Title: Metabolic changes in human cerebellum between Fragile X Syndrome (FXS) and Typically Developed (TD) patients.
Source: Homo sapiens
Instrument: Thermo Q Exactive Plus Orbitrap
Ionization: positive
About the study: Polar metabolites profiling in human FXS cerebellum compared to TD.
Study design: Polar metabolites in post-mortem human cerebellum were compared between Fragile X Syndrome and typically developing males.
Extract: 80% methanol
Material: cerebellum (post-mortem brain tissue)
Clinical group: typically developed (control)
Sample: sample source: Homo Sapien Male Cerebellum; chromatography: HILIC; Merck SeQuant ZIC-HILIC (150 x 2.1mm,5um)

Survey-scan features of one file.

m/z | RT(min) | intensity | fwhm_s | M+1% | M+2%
74.097 | 2.45 | 4.9e6 | 6 | - | -
245.186 | 2.45 | 3.4e5 | 12 | 18 | -
231.170 | 2.54 | 1.4e6 | 7 | 10 | -
92.037 | 2.54 | 4.4e5 | 19 | - | -
302.196 | 2.54 | 4.1e5 | 7 | - | -
657.235 | 2.57 | 9.4e5 | 9 | 30 | 7
114.092 | 2.57 | 6.2e5 | 13 | 7 | -
195.123 | 2.57 | 5.0e5 | 7 | 9 | -
366.139 | 2.57 | 4.2e5 | 10 | 15 | -
274.092 | 2.57 | 3.7e5 | 10 | 13 | -
919.492 | 2.57 | 3.1e5 | 7 | 117 | -
185.128 | 2.57 | 3.1e5 | 6 | - | -
74.097 | 2.59 | 5.1e6 | 12 | - | -
104.071 | 2.59 | 4.3e5 | 29 | - | -
186.112 | 2.59 | 2.9e5 | 12 | 10 | -
229.155 | 2.59 | 2.7e5 | 6 | - | -
122.081 | 2.64 | 3.6e6 | 40 | - | -
171.113 | 2.64 | 1.7e6 | 64 | - | -
95.061 | 2.64 | 3.8e5 | 56 | - | -
88.076 | 2.69 | 5.2e6 | 16 | - | -
130.159 | 2.69 | 1.3e6 | 19 | - | -
115.123 | 2.69 | 1.1e6 | 20 | - | -
162.058 | 2.69 | 4.0e5 | 25 | 8 | 5
113.108 | 2.71 | 4.8e6 | 170 | - | -
171.149 | 2.71 | 3.1e6 | 23 | - | -
90.092 | 2.71 | 4.4e5 | 22 | - | -
111.092 | 2.74 | 7.0e5 | 9 | - | -
100.076 | 2.74 | 6.6e5 | 6 | - | -
88.076 | 2.76 | 5.1e6 | 22 | 5 | -
139.123 | 2.76 | 4.4e5 | 18 | - | -
130.159 | 2.79 | 1.4e6 | 12 | - | -
100.076 | 2.84 | 1.1e6 | 9 | 5 | -
111.092 | 2.84 | 6.5e5 | 6 | - | -
146.980 | 2.86 | 3.6e5 | 15 | - | -
74.097 | 2.93 | 6.1e6 | 7 | - | -
115.123 | 2.93 | 1.1e6 | 12 | - | -
90.092 | 2.93 | 5.1e5 | 9 | - | -
139.123 | 2.93 | 4.5e5 | 12 | - | -
206.139 | 2.93 | 3.2e5 | 22 | 10 | -
122.081 | 2.98 | 3.2e6 | 6 | - | -
171.113 | 2.98 | 1.3e6 | 12 | - | -
144.982 | 3.01 | 7.6e5 | 12 | - | -
118.086 | 3.01 | 6.2e5 | 61 | - | -
92.037 | 3.06 | 4.2e5 | 23 | - | -
192.069 | 3.06 | 3.7e5 | 25 | 8 | 5
123.055 | 3.08 | 4.0e6 | 4 | - | -
74.097 | 3.13 | 5.6e6 | 6 | - | -
88.076 | 3.13 | 5.1e6 | 10 | - | -
202.180 | 3.13 | 5.0e5 | 18 | 14 | -
90.092 | 3.13 | 4.3e5 | 13 | - | -
130.159 | 3.20 | 1.2e6 | 22 | - | -
111.092 | 3.20 | 7.1e5 | 18 | - | -
123.055 | 3.23 | 2.8e7 | 12 | 7 | -
148.043 | 3.23 | 5.7e5 | 6 | - | -
139.123 | 3.23 | 5.3e5 | 10 | - | -
171.149 | 3.25 | 3.1e6 | 22 | - | -
115.123 | 3.25 | 1.1e6 | 22 | - | -
72.081 | 3.25 | 7.7e5 | 89 | - | -
104.071 | 3.25 | 4.1e5 | 37 | - | -
74.097 | 3.27 | 5.5e6 | 10 | - | -
90.092 | 3.30 | 4.1e5 | 9 | - | -
104.071 | 3.32 | 4.5e5 | 10 | - | -
122.081 | 3.35 | 3.5e6 | 23 | - | -
148.043 | 3.37 | 1.4e6 | 16 | 6 | 4
171.113 | 3.37 | 1.4e6 | 23 | - | -
130.159 | 3.42 | 1.1e6 | 41 | - | -
111.092 | 3.42 | 6.0e5 | 9 | - | -
246.170 | 3.45 | 4.4e5 | 26 | 13 | -
74.097 | 3.47 | 5.4e6 | 6 | - | -
115.123 | 3.49 | 9.8e5 | 19 | - | -
90.092 | 3.49 | 4.2e5 | 7 | - | -
157.170 | 3.52 | 4.4e5 | 34 | 11 | -
74.097 | 3.57 | 5.4e6 | 15 | 6 | -
116.071 | 3.57 | 2.9e5 | 15 | - | -
171.149 | 3.59 | 3.1e6 | 10 | - | -
139.123 | 3.59 | 4.9e5 | 38 | - | -
104.107 | 3.64 | 4.9e5 | 64 | - | -
111.092 | 3.67 | 6.8e5 | 20 | - | -
92.037 | 3.71 | 4.0e5 | 10 | - | -
74.097 | 3.74 | 5.3e6 | 10 | - | -
170.081 | 3.74 | 1.1e6 | 12 | 8 | -
115.123 | 3.81 | 9.2e5 | 7 | - | -
118.086 | 3.81 | 4.8e5 | 15 | - | -
171.113 | 3.84 | 1.3e6 | 26 | - | -
271.074 | 3.84 | 8.4e5 | 19 | 13 | 5
90.092 | 3.84 | 3.9e5 | 12 | 7 | -
229.155 | 3.91 | 5.7e5 | 34 | - | -
171.149 | 3.93 | 3.0e6 | 10 | - | -
144.982 | 3.93 | 1.5e6 | 6 | - | -
146.980 | 3.93 | 6.9e5 | 6 | - | -
122.081 | 3.96 | 3.7e6 | 40 | - | -
115.123 | 3.96 | 9.0e5 | 12 | - | -
232.154 | 3.98 | 1.2e6 | 23 | 13 | -
111.092 | 3.98 | 5.7e5 | 26 | - | -
118.086 | 3.98 | 4.4e5 | 10 | - | -
139.123 | 3.98 | 4.3e5 | 12 | - | -
247.144 | 4.01 | 3.8e5 | 16 | 16 | -
92.037 | 4.03 | 3.7e5 | 6 | - | -
118.086 | 4.06 | 4.5e5 | 7 | - | -
74.097 | 4.13 | 5.5e6 | 19 | - | -
130.159 | 4.13 | 1.1e6 | 18 | - | -
189.123 | 4.13 | 4.6e5 | 34 | 11 | -
251.077 | 4.18 | 7.8e5 | 12 | 11 | -
137.046 | 4.18 | 5.6e5 | 13 | 8 | -
268.104 | 4.18 | 3.3e5 | 16 | 12 | -
111.092 | 4.23 | 5.8e5 | 10 | - | -
158.096 | 4.23 | 3.9e5 | 234 | - | -
257.113 | 4.28 | 1.7e7 | 16 | 11 | 1
171.149 | 4.28 | 3.1e6 | 18 | - | -
144.982 | 4.28 | 8.8e5 | 6 | - | -
104.071 | 4.28 | 4.7e5 | 28 | - | -
90.092 | 4.28 | 4.3e5 | 26 | - | -
146.980 | 4.28 | 4.2e5 | 6 | - | -
95.061 | 4.28 | 3.4e5 | 18 | - | -
122.081 | 4.30 | 3.7e6 | 20 | - | -
115.123 | 4.30 | 8.9e5 | 18 | - | -
118.086 | 4.30 | 4.9e5 | 15 | - | -
219.134 | 4.30 | 3.8e5 | 25 | - | -
88.076 | 4.32 | 5.0e6 | 20 | - | -
229.064 | 4.32 | 4.2e5 | 16 | 13 | 5
96.081 | 4.40 | 3.0e5 | 34 | - | -
74.097 | 4.42 | 5.6e6 | 12 | - | -
136.062 | 4.42 | 1.9e6 | 7 | 5 | -
118.086 | 4.42 | 5.1e5 | 20 | - | -
220.118 | 4.45 | 2.1e7 | 17 | 10 | 1
114.066 | 4.45 | 1.6e6 | 4 | - | -
215.139 | 4.45 | 4.1e5 | 32 | 13 | -
115.123 | 4.47 | 9.9e5 | 12 | - | -
242.100 | 4.47 | 5.0e5 | 19 | 12 | -
202.107 | 4.47 | 4.7e5 | 19 | 10 | -
171.149 | 4.54 | 3.2e6 | 9 | - | -
115.070 | 4.54 | 1.4e6 | 4 | - | -
115.063 | 4.54 | 3.8e5 | 4 | - | -
176.092 | 4.57 | 3.0e5 | 16 | - | -
92.037 | 4.59 | 4.5e5 | 45 | 10 | -
130.159 | 4.62 | 1.1e6 | 19 | - | -
72.081 | 4.62 | 5.7e5 | 4 | - | -
114.066 | 4.64 | 9.8e7 | 9 | 0 | -
115.063 | 4.64 | 1.1e6 | 12 | 6 | -
227.125 | 4.66 | 5.9e6 | 12 | 8 | -
115.070 | 4.66 | 4.5e6 | 12 | 2 | -
166.086 | 4.66 | 2.6e6 | 4 | - | -
120.081 | 4.66 | 1.2e6 | 4 | - | -
136.048 | 4.66 | 5.9e5 | 15 | 5 | 5
74.097 | 4.69 | 5.6e6 | 9 | - | -
218.139 | 4.69 | 4.3e5 | 17 | 13 | -
171.149 | 4.71 | 3.3e6 | 16 | - | -
167.090 | 4.71 | 8.7e5 | 4 | - | -
136.022 | 4.71 | 2.9e5 | 126 | - | -
121.084 | 4.74 | 5.8e5 | 6 | - | -
103.055 | 4.74 | 5.6e5 | 6 | - | -
325.154 | 4.74 | 4.8e5 | 17 | 18 | -
90.092 | 4.74 | 4.3e5 | 23 | - | -
171.113 | 4.76 | 1.5e6 | 54 | - | -
115.123 | 4.76 | 8.7e5 | 30 | - | -
104.071 | 4.78 | 5.6e5 | 29 | - | -
95.061 | 4.78 | 3.8e5 | 26 | - | -
118.065 | 4.81 | 3.3e5 | 9 | - | -
166.086 | 4.83 | 3.0e7 | 12 | 10 | -
120.081 | 4.83 | 1.3e7 | 12 | 8 | -
250.051 | 4.83 | 1.2e6 | 12 | 8 | 7
234.077 | 4.83 | 1.1e6 | 13 | - | -
103.055 | 4.83 | 8.9e5 | 9 | 10 | -
104.107 | 4.83 | 5.7e5 | 6 | - | -
333.169 | 4.83 | 4.7e5 | 10 | 11 | -
139.123 | 4.83 | 4.7e5 | 178 | - | -
143.082 | 4.83 | 3.5e5 | 12 | 9 | -
125.071 | 4.83 | 3.3e5 | 15 | 9 | 7
72.081 | 4.88 | 6.8e5 | 17 | - | -
104.071 | 4.88 | 6.0e5 | 20 | 7 | -
122.081 | 4.91 | 5.1e6 | 38 | - | -
229.155 | 4.91 | 5.2e5 | 17 | 11 | -
130.159 | 4.93 | 1.1e6 | 20 | - | -
156.991 | 4.93 | 8.7e5 | 35 | 6 | -
138.043 | 4.93 | 4.2e5 | 4 | - | -
144.982 | 4.98 | 1.0e6 | 6 | - | -
72.081 | 4.98 | 6.9e5 | 6 | - | -
146.980 | 4.98 | 4.5e5 | 6 | - | -
95.061 | 4.98 | 4.3e5 | 36 | - | -
141.066 | 5.00 | 8.4e5 | 12 | - | -
100.112 | 5.00 | 6.8e5 | 33 | - | -
74.097 | 5.03 | 6.0e6 | 10 | - | -
156.991 | 5.03 | 8.5e5 | 7 | 6 | -
92.037 | 5.03 | 4.6e5 | 26 | - | -
159.028 | 5.05 | 7.4e6 | 9 | 6 | -
113.108 | 5.05 | 4.1e6 | 25 | 8 | -
137.039 | 5.05 | 6.0e5 | 13 | - | -
137.054 | 5.05 | 3.8e5 | 14 | - | -
119.035 | 5.05 | 3.3e5 | 14 | - | -
88.076 | 5.07 | 5.0e6 | 28 | - | -
295.066 | 5.07 | 2.6e6 | 16 | 13 | -
273.084 | 5.07 | 7.5e5 | 12 | 11 | -
137.046 | 5.10 | 2.1e8 | 14 | 0 | -
182.104 | 5.10 | 1.3e7 | 16 | 8 | -
138.049 | 5.10 | 1.2e7 | 14 | 2 | -
74.097 | 5.10 | 7.1e6 | 9 | - | -
130.159 | 5.10 | 1.1e6 | 12 | - | -
115.123 | 5.10 | 1.0e6 | 81 | - | -
90.092 | 5.10 | 5.6e5 | 32 | - | -
158.096 | 5.10 | 4.3e5 | 33 | - | -
169.097 | 5.10 | 3.9e5 | 16 | - | -
110.035 | 5.10 | 3.6e5 | 14 | - | -
96.081 | 5.10 | 3.3e5 | 135 | - | -
175.002 | 5.12 | 3.6e6 | 17 | 7 | 7
138.043 | 5.12 | 2.9e6 | 12 | 7 | -
72.081 | 5.12 | 7.0e5 | 10 | - | -
178.072 | 5.12 | 4.2e5 | 14 | - | -
156.991 | 5.15 | 8.0e5 | 9 | - | -
137.062 | 5.15 | 3.8e5 | 12 | - | -
144.102 | 5.17 | 8.3e5 | 4 | - | -
83.061 | 5.17 | 3.4e5 | 35 | - | -
98.985 | 5.17 | 3.4e5 | 16 | - | -
88.076 | 5.19 | 5.0e6 | 12 | - | -
201.052 | 5.19 | 1.2e6 | 17 | 5 | -
86.097 | 5.22 | 5.4e6 | 6 | - | -
171.149 | 5.22 | 3.3e6 | 27 | - | -
246.110 | 5.22 | 3.0e5 | 16 | - | -
74.097 | 5.24 | 6.3e6 | 13 | - | -
114.092 | 5.24 | 2.9e5 | 165 | - | -
149.023 | 5.24 | 2.9e5 | 223 | - | -
268.140 | 5.27 | 1.3e6 | 10 | 12 | -
122.081 | 5.29 | 6.1e6 | 14 | - | -
171.113 | 5.29 | 1.7e6 | 181 | - | -
262.165 | 5.29 | 7.4e5 | 16 | 14 | -
132.102 | 5.32 | 3.6e7 | 12 | 0 | -
86.097 | 5.32 | 9.0e6 | 10 | 6 | -
144.102 | 5.32 | 4.0e6 | 14 | 7 | -
133.105 | 5.32 | 2.5e6 | 12 | 3 | -
270.074 | 5.32 | 4.0e5 | 13 | 11 | 34
136.022 | 5.32 | 2.7e5 | 182 | - | -
104.071 | 5.34 | 7.1e5 | 20 | - | -
228.098 | 5.34 | 3.2e5 | 14 | 11 | -
156.991 | 5.36 | 8.1e5 | 10 | - | -
333.169 | 5.36 | 5.6e5 | 15 | 13 | -
123.085 | 5.36 | 2.9e5 | 121 | - | -
104.107 | 5.41 | 5.5e5 | 6 | - | -
90.092 | 5.44 | 4.7e5 | 10 | - | -
75.100 | 5.44 | 3.2e5 | 42 | - | -
100.112 | 5.49 | 6.3e5 | 10 | - | -
158.096 | 5.49 | 3.9e5 | 30 | - | -
171.149 | 5.51 | 3.3e6 | 16 | - | -
186.112 | 5.51 | 8.2e5 | 13 | 11 | -
156.991 | 5.53 | 1.0e6 | 13 | - | -
204.123 | 5.56 | 1.6e7 | 13 | 10 | 1
198.087 | 5.56 | 1.2e6 | 13 | 10 | -
264.155 | 5.56 | 4.4e5 | 15 | 12 | -
314.146 | 5.56 | 3.1e5 | 16 | 18 | -
219.097 | 5.58 | 4.6e6 | 15 | 8 | 1
119.090 | 5.58 | 1.1e6 | 4 | - | -
130.050 | 5.58 | 7.0e5 | 16 | 7 | -
150.058 | 5.58 | 6.5e5 | 4 | - | -
184.060 | 5.58 | 2.7e5 | 15 | - | -
269.088 | 5.61 | 1.8e6 | 16 | 11 | -
104.071 | 5.61 | 6.4e5 | 15 | - | -
241.079 | 5.61 | 5.2e5 | 12 | 9 | -
92.037 | 5.61 | 4.3e5 | 26 | - | -
130.086 | 5.61 | 3.9e5 | 13 | 9 | -
118.081 | 5.61 | 2.7e5 | 14 | - | -
86.097 | 5.63 | 7.5e6 | 12 | 5 | -
122.081 | 5.63 | 5.7e6 | 6 | - | -
307.044 | 5.63 | 1.3e6 | 16 | 11 | -
291.070 | 5.63 | 1.2e6 | 13 | 11 | -
390.162 | 5.63 | 2.7e5 | 12 | 18 | -
150.058 | 5.65 | 8.4e6 | 6 | - | -
133.032 | 5.65 | 1.6e6 | 4 | - | -
74.097 | 5.68 | 6.2e6 | 16 | - | -
88.076 | 5.68 | 5.0e6 | 32 | - | -
133.105 | 5.68 | 1.2e6 | 7 | - | -
118.086 | 5.70 | 8.7e7 | 13 | 0 | -
104.053 | 5.70 | 9.8e5 | 6 | - | -
175.071 | 5.70 | 3.9e5 | 12 | - | -
119.090 | 5.73 | 4.8e6 | 13 | 2 | -
100.112 | 5.73 | 6.2e5 | 16 | - | -
133.032 | 5.75 | 4.9e6 | 12 | 6 | 4
72.081 | 5.75 | 6.3e5 | 10 | - | -
150.058 | 5.78 | 1.8e7 | 10 | 6 | 5
156.991 | 5.78 | 1.1e6 | 12 | - | -
102.055 | 5.78 | 2.7e5 | 12 | - | -
74.097 | 5.80 | 6.7e6 | 6 | - | -
205.097 | 5.80 | 4.8e6 | 13 | 12 | -
188.071 | 5.80 | 3.5e6 | 13 | 13 | -
171.149 | 5.80 | 3.4e6 | 14 | - | -
130.159 | 5.80 | 1.4e6 | 38 | - | -
90.092 | 5.80 | 5.0e5 | 36 | - | -
248.149 | 5.82 | 1.8e6 | 15 | 13 | -
104.071 | 5.82 | 6.9e5 | 13 | - | -
95.061 | 5.82 | 4.1e5 | 29 | - | -
189.087 | 5.87 | 7.8e5 | 13 | 8 | -
171.149 | 5.90 | 3.3e6 | 34 | - | -
138.055 | 5.90 | 3.5e5 | 6 | - | -
100.112 | 5.92 | 6.3e5 | 20 | - | -
176.038 | 5.92 | 2.7e5 | 12 | - | -
194.048 | 5.95 | 5.8e5 | 12 | 6 | -
201.087 | 5.95 | 5.2e5 | 13 | 11 | -
129.102 | 5.95 | 4.7e5 | 118 | - | -
74.097 | 5.97 | 7.0e6 | 20 | 4 | -
212.104 | 5.97 | 6.0e6 | 15 | 8 | 1
138.055 | 5.99 | 6.5e5 | 12 | 10 | -
83.061 | 6.07 | 3.3e5 | 67 | - | -
204.087 | 6.09 | 7.1e5 | 16 | 10 | -
129.102 | 6.09 | 4.4e5 | 6 | - | -
222.097 | 6.09 | 4.2e5 | 16 | 8 | -
275.124 | 6.09 | 4.1e5 | 18 | 12 | -
186.076 | 6.09 | 2.8e5 | 16 | 11 | -
282.120 | 6.12 | 8.7e5 | 15 | 16 | -
132.102 | 6.12 | 5.9e5 | 13 | - | -
104.071 | 6.19 | 6.4e5 | 20 | - | -
157.061 | 6.19 | 2.8e5 | 12 | - | -
95.061 | 6.21 | 3.6e5 | 12 | - | -
156.991 | 6.24 | 1.4e6 | 35 | - | -
129.102 | 6.24 | 5.1e5 | 18 | - | -
152.057 | 6.26 | 3.7e5 | 12 | - | -
187.108 | 6.29 | 2.9e6 | 20 | 8 | -
75.100 | 6.31 | 3.6e5 | 51 | - | -
72.081 | 6.36 | 3.0e6 | 6 | - | -
104.071 | 6.36 | 7.5e5 | 35 | - | -
203.139 | 6.36 | 4.3e5 | 13 | 9 | -
160.097 | 6.41 | 3.2e5 | 15 | 10 | -
244.079 | 6.41 | 3.0e5 | 19 | - | -
234.077 | 6.43 | 1.4e6 | 19 | 8 | 4
118.087 | 6.46 | 1.8e7 | 13 | 0 | -
72.081 | 6.46 | 5.1e6 | 12 | 5 | -
119.090 | 6.46 | 1.1e6 | 13 | 3 | -
100.112 | 6.48 | 7.1e5 | 34 | - | -
217.118 | 6.51 | 7.6e5 | 25 | 9 | -
74.097 | 6.53 | 6.1e6 | 9 | - | -
156.991 | 6.55 | 1.2e6 | 12 | - | -
90.092 | 6.55 | 7.3e5 | 20 | 7 | -
137.046 | 6.55 | 4.5e5 | 7 | - | -
146.081 | 6.58 | 4.3e5 | 15 | - | -
117.074 | 6.58 | 4.2e5 | 4 | - | -
88.076 | 6.60 | 5.0e6 | 33 | - | -
116.071 | 6.65 | 4.8e7 | 6 | - | -
74.097 | 6.68 | 7.6e6 | 16 | - | -
171.149 | 6.68 | 3.4e6 | 29 | - | -
310.176 | 6.68 | 5.3e5 | 22 | 21 | -
144.982 | 6.70 | 9.4e5 | 6 | - | -
100.112 | 6.70 | 6.6e5 | 16 | - | -
146.980 | 6.70 | 5.1e5 | 6 | - | -
116.076 | 6.70 | 5.0e5 | 14 | - | -
116.067 | 6.72 | 8.7e5 | 13 | 5 | -
83.061 | 6.72 | 3.9e5 | 69 | 8 | -
117.074 | 6.75 | 9.1e6 | 13 | 2 | 1
116.071 | 6.77 | 1.6e8 | 12 | 0 | 1
70.066 | 6.77 | 4.3e6 | 12 | 7 | -
104.071 | 6.77 | 4.9e5 | 10 | - | -
157.097 | 6.77 | 4.0e5 | 13 | 10 | -
117.068 | 6.80 | 5.6e5 | 13 | - | -
327.158 | 6.80 | 5.3e5 | 14 | 12 | -
156.991 | 6.82 | 1.3e6 | 17 | - | -
203.139 | 6.82 | 2.7e5 | 13 | - | -
250.051 | 6.85 | 2.1e6 | 19 | 7 | 8
189.123 | 6.85 | 8.7e5 | 13 | 10 | -
123.044 | 6.85 | 7.8e5 | 12 | 7 | -
92.037 | 6.85 | 4.2e5 | 350 | 6 | -
119.049 | 6.85 | 3.6e5 | 12 | - | -
75.100 | 6.85 | 3.6e5 | 74 | - | -
95.061 | 6.85 | 3.5e5 | 31 | - | -
182.081 | 6.87 | 1.2e7 | 12 | 9 | 1
165.055 | 6.87 | 2.3e6 | 12 | 10 | -
136.076 | 6.87 | 2.1e6 | 12 | 9 | -
129.102 | 6.87 | 4.5e5 | 28 | - | -
147.044 | 6.87 | 3.9e5 | 10 | 10 | -
163.054 | 6.87 | 3.6e5 | 48 | - | -
88.076 | 6.92 | 5.0e6 | 6 | - | -
100.112 | 6.92 | 6.3e5 | 10 | - | -
72.081 | 6.92 | 5.2e5 | 31 | - | -
115.123 | 6.92 | 4.8e5 | 48 | - | -
104.071 | 6.99 | 5.6e5 | 7 | - | -
88.076 | 7.02 | 4.9e6 | 7 | - | -
156.991 | 7.04 | 1.6e6 | 12 | - | -
229.155 | 7.04 | 6.6e5 | 12 | 13 | -
276.144 | 7.04 | 4.3e5 | 12 | 12 | -
137.046 | 7.04 | 3.6e5 | 48 | 6 | -
118.086 | 7.06 | 5.4e5 | 16 | - | -
158.096 | 7.09 | 4.0e5 | 102 | - | -
88.076 | 7.11 | 5.0e6 | 15 | - | -
162.105 | 7.11 | 4.4e5 | 7 | - | -
74.097 | 7.14 | 7.2e6 | 20 | - | -
102.092 | 7.14 | 2.8e5 | 19 | - | -
162.112 | 7.16 | 9.1e7 | 10 | 7 | 1
163.110 | 7.16 | 3.3e5 | 10 | - | -
158.986 | 7.19 | 6.8e5 | 114 | - | -
160.133 | 7.21 | 1.8e6 | 12 | 7 | 4
162.118 | 7.21 | 4.2e5 | 12 | - | -
74.097 | 7.23 | 6.8e6 | 7 | 4 | -
146.118 | 7.23 | 1.6e6 | 10 | 7 | -
173.092 | 7.26 | 2.1e6 | 15 | 10 | -
213.123 | 7.26 | 4.0e5 | 16 | 10 | -
244.129 | 7.28 | 4.2e5 | 16 | 14 | -
74.097 | 7.31 | 7.1e6 | 6 | 4 | -
104.071 | 7.33 | 1.2e6 | 15 | 5 | -
115.964 | 7.33 | 3.1e5 | 44 | - | -
171.149 | 7.38 | 3.2e6 | 13 | - | -
130.159 | 7.38 | 9.7e5 | 37 | - | -
74.097 | 7.40 | 7.3e6 | 16 | - | -
88.076 | 7.40 | 4.7e6 | 12 | - | -
247.058 | 7.43 | 7.3e5 | 12 | 9 | -
88.076 | 7.45 | 4.4e6 | 9 | - | -
203.103 | 7.45 | 3.0e5 | 16 | 9 | -
